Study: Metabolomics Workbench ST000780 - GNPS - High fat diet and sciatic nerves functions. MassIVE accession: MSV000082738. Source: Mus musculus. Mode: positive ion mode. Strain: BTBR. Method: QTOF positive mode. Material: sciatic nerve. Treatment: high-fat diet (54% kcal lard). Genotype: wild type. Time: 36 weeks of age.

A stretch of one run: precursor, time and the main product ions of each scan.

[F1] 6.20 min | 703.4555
86.098 <1>
125.000 <2>
184.074 <100>
577.519 <5>
685.563 <7>
701.317 <2>
703.452 <15>

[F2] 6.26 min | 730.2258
86.096 <1>
124.999 <2>
184.073 <100>
185.076 <8>
308.292 <2>
310.309 <2>
588.520 <1>
671.445 <2>
712.593 <2>
728.520 <2>

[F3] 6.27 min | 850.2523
266.998 <5>
281.050 <10>
341.019 <14>
355.070 <42>
371.102 <31>
429.087 <16>
445.118 <19>
503.109 <9>
815.215 <11>
850.246 <100>

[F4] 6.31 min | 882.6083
184.073 <7>
605.550 <100>
865.580 <13>
882.602 <58>

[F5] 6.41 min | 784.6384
86.097 <2>
125.000 <4>
184.074 <100>
185.077 <39>
186.078 <16>
782.051 <8>

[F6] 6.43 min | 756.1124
184.072 <100>
478.327 <6>
576.540 <10>
696.464 <10>
697.471 <10>
732.552 <13>
733.557 <11>
734.572 <7>
738.587 <12>
754.546 <9>

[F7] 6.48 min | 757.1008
184.073 <100>
262.256 <26>
576.521 <23>
577.541 <19>
732.561 <33>
733.554 <34>
738.591 <70>
739.586 <24>
754.539 <28>
755.547 <49>

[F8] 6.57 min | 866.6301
184.073 <12>
341.306 <1>
626.520 <2>
681.581 <65>
725.550 <2>
767.537 <3>
808.583 <100>

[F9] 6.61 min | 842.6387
184.074 <12>
657.581 <24>
784.585 <100>

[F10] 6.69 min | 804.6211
184.073 <16>
352.283 <1>
605.546 <10>
619.566 <95>
663.536 <2>
746.569 <100>

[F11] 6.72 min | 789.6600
184.074 <28>
603.531 <1>
604.538 <11>
713.599 <1>
729.266 <1>
730.478 <1>
731.607 <100>
754.606 <1>

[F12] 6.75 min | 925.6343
184.073 <6>
613.609 <7>
631.621 <20>
649.632 <4>
731.605 <30>
792.671 <5>
793.675 <100>
811.685 <38>
891.641 <66>
925.634 <6>
